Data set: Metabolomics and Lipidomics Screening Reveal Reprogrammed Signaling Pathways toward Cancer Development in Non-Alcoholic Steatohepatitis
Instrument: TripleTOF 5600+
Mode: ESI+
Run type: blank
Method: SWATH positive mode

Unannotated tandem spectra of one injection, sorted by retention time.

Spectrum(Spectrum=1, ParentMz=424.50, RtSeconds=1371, masses=[422.300,421.336,411.324,410.350,407.325,406.332,403.310,401.164,391.340,343.016,342.016,341.016,283.261,207.032,185.118,171.137,149.022,147.065], heights=[0.231,0.255,0.225,0.347,0.234,0.225,0.232,0.207,0.293,0.229,0.496,1.000,0.202,0.329,0.371,0.677,0.392,0.282])

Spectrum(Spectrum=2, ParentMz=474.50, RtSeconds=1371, masses=[468.432,466.351,459.308,457.357,451.362,447.118,446.123,445.115,435.361,429.090,418.252,362.186,342.016,341.015,283.174,221.116,171.135,165.053], heights=[0.293,0.221,0.246,0.262,0.349,0.253,0.261,1.000,0.378,0.538,0.320,0.344,0.320,0.655,0.222,0.416,0.285,0.286])

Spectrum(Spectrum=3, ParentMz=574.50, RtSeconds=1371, masses=[571.486,570.457,569.439,569.367,563.473,556.424,553.212,552.512,551.629,551.501,550.638,497.165,373.102,372.103,371.100,355.071,313.277,223.064], heights=[0.269,0.268,0.277,0.389,0.243,0.265,0.296,0.451,0.343,1.000,0.390,0.244,0.237,0.333,0.762,0.525,0.241,0.253])

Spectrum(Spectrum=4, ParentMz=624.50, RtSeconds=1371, masses=[613.181,612.503,612.180,611.180,610.527,610.180,607.464,605.442,603.522,602.410,601.438,578.520,357.068,356.071,355.070,281.054,266.997,221.084], heights=[0.129,0.089,0.620,0.620,0.080,1.000,0.173,0.088,0.118,0.088,0.124,0.077,0.121,0.187,0.552,0.076,0.111,0.134])

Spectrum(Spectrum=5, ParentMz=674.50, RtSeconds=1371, masses=[674.504,672.523,670.570,669.561,668.434,665.569,665.438,664.463,663.450,662.493,658.523,656.554,608.385,607.391,551.324,495.250,429.091,425.328], heights=[0.200,0.125,0.144,0.187,0.200,0.119,0.138,0.562,1.000,0.124,0.136,0.291,0.137,0.287,0.194,0.281,0.171,0.130])

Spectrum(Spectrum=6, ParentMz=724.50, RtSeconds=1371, masses=[721.512,719.506,716.571,714.429,713.568,712.574,709.477,708.539,707.481,705.529,705.195,703.322,702.554,701.401,664.458,551.487,504.090,371.103], heights=[0.651,0.412,0.444,0.469,0.354,1.000,0.382,0.352,0.648,0.815,0.466,0.465,0.439,0.583,0.598,0.417,0.443,0.469])

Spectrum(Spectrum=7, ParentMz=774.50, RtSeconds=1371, masses=[743.197,742.195,741.191,503.108,447.116,446.125,445.118,430.091,429.089,373.100,372.101,371.104,357.066,356.073,355.070,341.020,297.085,281.053], heights=[0.193,0.208,0.279,0.198,0.152,0.182,0.504,0.160,0.428,0.193,0.422,1.000,0.179,0.236,0.737,0.222,0.162,0.269])

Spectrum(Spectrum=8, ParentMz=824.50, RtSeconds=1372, masses=[820.619,820.199,816.210,815.220,804.725,803.661,802.159,801.157,593.158,446.132,445.125,429.090,372.101,371.105,356.068,355.070,341.016,281.052], heights=[0.137,0.182,0.173,0.356,0.144,0.207,0.371,0.226,0.187,0.155,0.418,0.178,0.160,0.630,0.267,1.000,0.171,0.155])

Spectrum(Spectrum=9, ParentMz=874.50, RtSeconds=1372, masses=[872.184,871.173,855.255,854.253,853.247,852.253,851.252,817.201,446.116,445.122,430.083,429.082,373.097,372.104,371.103,357.070,356.071,355.074], heights=[0.262,0.411,0.166,0.284,0.592,0.856,1.000,0.167,0.178,0.121,0.131,0.136,0.122,0.228,0.350,0.136,0.191,0.239])

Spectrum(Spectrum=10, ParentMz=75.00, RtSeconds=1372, masses=[73.066,72.080,72.045,70.065,69.045,67.055,65.039,61.044,60.081,60.045,59.050,58.867,58.066,58.029,56.049,53.039,53.001,51.022], heights=[0.076,0.138,0.075,0.219,0.363,0.072,0.153,0.058,0.063,1.000,0.671,0.070,0.082,0.087,0.064,0.225,0.089,0.142])

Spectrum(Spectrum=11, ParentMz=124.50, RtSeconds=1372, masses=[122.096,121.086,109.076,109.010,108.080,107.070,106.066,93.057,92.048,91.053,79.054,77.038,73.065,72.081,67.045,65.038,60.045,59.049], heights=[0.792,0.481,0.430,0.501,0.752,0.583,0.445,0.689,0.380,0.495,0.414,0.594,1.000,0.385,0.374,0.832,0.299,0.625])

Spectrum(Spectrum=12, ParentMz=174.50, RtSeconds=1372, masses=[172.102,170.096,163.125,159.157,159.093,158.154,158.097,156.081,152.143,150.030,149.120,149.022,135.105,107.078,102.092,93.060,73.065,57.070], heights=[0.109,0.157,0.086,0.160,0.077,1.000,0.088,0.072,0.067,0.092,0.062,0.203,0.115,0.076,0.150,0.093,0.131,0.081])

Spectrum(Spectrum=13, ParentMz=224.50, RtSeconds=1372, masses=[221.121,220.184,219.176,217.111,209.025,207.166,207.032,206.167,205.160,177.051,159.064,158.027,151.112,149.024,140.999,129.069,121.028,119.085], heights=[0.129,0.317,0.243,0.207,0.125,0.139,0.165,0.153,0.519,0.152,0.139,0.114,0.124,1.000,0.162,0.116,0.139,0.155])

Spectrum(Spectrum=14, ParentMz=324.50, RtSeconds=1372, masses=[319.287,317.118,315.216,313.368,313.273,312.365,311.220,307.253,304.304,270.284,241.178,185.119,169.081,153.079,151.094,139.114,121.101,98.985], heights=[0.376,0.253,0.194,0.203,0.792,1.000,0.177,0.329,0.184,0.226,0.242,0.273,0.183,0.187,0.224,0.231,0.232,0.264])

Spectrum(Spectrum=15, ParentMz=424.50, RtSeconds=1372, masses=[422.339,421.346,418.328,413.254,407.340,401.340,391.332,361.210,343.012,342.018,341.013,259.149,185.118,171.136,149.022,147.064,133.086,73.043], heights=[0.278,0.412,0.205,0.336,0.518,0.271,0.298,0.229,0.289,0.317,1.000,0.210,0.323,0.926,0.436,0.318,0.273,0.203])

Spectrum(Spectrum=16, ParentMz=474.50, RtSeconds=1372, masses=[468.431,468.259,467.368,463.346,463.153,462.149,452.411,446.117,445.114,429.089,369.123,362.188,342.022,341.018,283.171,239.151,221.118,165.055], heights=[0.208,0.252,0.288,0.214,0.206,0.323,0.213,0.397,1.000,0.511,0.232,0.254,0.371,0.702,0.225,0.207,0.615,0.322])

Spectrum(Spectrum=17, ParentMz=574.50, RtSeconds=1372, masses=[570.445,569.381,565.510,563.511,561.491,553.216,552.508,551.624,551.505,550.619,373.103,372.103,371.100,356.072,355.072,313.278,281.053,223.064], heights=[0.270,0.418,0.279,0.249,0.535,0.395,0.561,0.312,1.000,0.560,0.286,0.370,0.926,0.279,0.625,0.284,0.321,0.286])

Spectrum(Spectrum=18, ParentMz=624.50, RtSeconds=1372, masses=[620.445,619.531,615.494,613.166,612.184,611.508,611.177,610.470,610.180,608.413,607.452,603.514,357.067,356.068,355.069,281.051,267.002,221.082], heights=[0.092,0.092,0.076,0.179,0.444,0.076,0.527,0.104,1.000,0.106,0.137,0.113,0.088,0.161,0.563,0.147,0.106,0.096])

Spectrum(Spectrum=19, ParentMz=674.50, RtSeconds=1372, masses=[670.566,665.457,664.445,663.454,659.517,657.544,656.534,608.398,607.389,551.505,551.315,495.266,439.204,431.090,430.094,429.086,425.326,355.074], heights=[0.200,0.111,0.397,1.000,0.191,0.159,0.193,0.208,0.287,0.106,0.211,0.183,0.114,0.113,0.129,0.202,0.170,0.109])

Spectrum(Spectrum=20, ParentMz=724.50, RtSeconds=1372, masses=[721.528,719.588,719.528,719.470,715.464,712.604,712.550,711.598,709.517,705.536,705.501,703.286,702.483,701.554,701.394,429.090,425.287,355.079], heights=[0.442,0.408,0.407,0.543,0.539,0.908,0.403,0.470,0.737,0.774,0.468,0.435,0.867,1.000,0.769,0.417,0.392,0.406])

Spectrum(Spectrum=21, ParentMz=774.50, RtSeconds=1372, masses=[743.199,742.204,741.196,504.106,503.104,446.122,445.121,430.091,429.094,373.102,372.104,371.105,356.069,355.072,341.015,297.086,281.054,223.067], heights=[0.179,0.182,0.266,0.140,0.329,0.181,0.524,0.141,0.375,0.233,0.401,1.000,0.200,0.677,0.213,0.148,0.285,0.178])

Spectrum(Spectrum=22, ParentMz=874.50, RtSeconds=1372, masses=[872.189,871.169,854.243,853.255,852.236,851.254,818.216,817.203,816.230,446.124,445.131,429.083,373.102,372.103,371.099,357.067,356.069,355.070], heights=[0.206,0.407,0.198,0.556,1.000,0.929,0.147,0.154,0.182,0.156,0.160,0.095,0.240,0.177,0.328,0.113,0.238,0.219])

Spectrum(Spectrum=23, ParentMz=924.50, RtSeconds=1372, masses=[922.976,921.990,918.647,429.079,228.200], heights=[0.230,1.000,0.076,0.052,0.076])

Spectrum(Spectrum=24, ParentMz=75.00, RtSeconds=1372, masses=[73.063,72.082,72.043,70.063,69.045,65.038,61.029,60.044,59.049,58.065,58.028,56.049,55.054,53.038,53.003,52.031,51.023,50.015], heights=[0.061,0.068,0.068,0.217,0.161,0.074,0.095,1.000,0.161,0.051,0.052,0.062,0.078,0.248,0.131,0.058,0.067,0.053])

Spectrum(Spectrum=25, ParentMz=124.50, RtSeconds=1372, masses=[122.096,121.087,120.080,109.076,109.011,108.082,107.072,106.065,93.058,91.054,79.053,78.036,77.039,73.065,67.048,65.039,60.045,59.049], heights=[0.992,0.426,0.366,0.347,0.697,0.866,0.338,0.576,0.783,0.448,0.425,0.334,0.701,1.000,0.310,0.906,0.341,0.473])

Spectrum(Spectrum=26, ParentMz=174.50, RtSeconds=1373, masses=[172.106,170.095,164.047,161.101,159.156,158.154,158.097,156.081,152.142,149.023,135.103,130.066,117.057,102.091,93.059,91.055,73.064,57.069], heights=[0.082,0.151,0.059,0.075,0.197,1.000,0.092,0.074,0.075,0.236,0.103,0.089,0.107,0.138,0.102,0.065,0.113,0.069])

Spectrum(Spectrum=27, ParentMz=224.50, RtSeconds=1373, masses=[221.122,220.183,219.176,217.105,214.178,214.096,207.168,207.032,205.160,191.000,177.054,158.031,149.025,145.103,141.002,131.086,121.030,77.040], heights=[0.130,0.235,0.190,0.226,0.125,0.156,0.135,0.271,0.675,0.194,0.168,0.126,1.000,0.119,0.145,0.144,0.134,0.117])

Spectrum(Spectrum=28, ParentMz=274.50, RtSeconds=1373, masses=[271.278,270.280,265.024,256.301,205.085,201.045,158.154,150.026,149.023,121.029,57.070], heights=[0.058,0.259,0.022,0.027,0.079,0.035,0.030,0.169,1.000,0.035,0.043])

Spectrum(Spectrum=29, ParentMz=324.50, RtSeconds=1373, masses=[319.283,317.117,316.256,315.255,314.278,313.362,313.272,312.360,307.253,283.258,270.285,185.117,165.083,158.152,151.100,135.116,121.103,95.086], heights=[0.216,0.171,0.265,0.274,0.192,0.345,0.841,1.000,0.321,0.223,0.246,0.322,0.182,0.173,0.348,0.169,0.178,0.243])

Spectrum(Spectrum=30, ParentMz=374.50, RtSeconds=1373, masses=[371.323,371.102,370.352,369.351,368.321,363.318,358.071,357.065,356.068,355.069,351.269,347.313,267.996,267.000,223.143,149.022,133.089,129.053], heights=[0.173,0.253,0.178,0.182,0.304,0.148,0.152,0.174,0.284,0.940,0.164,0.150,0.185,0.570,0.164,1.000,0.143,0.138])
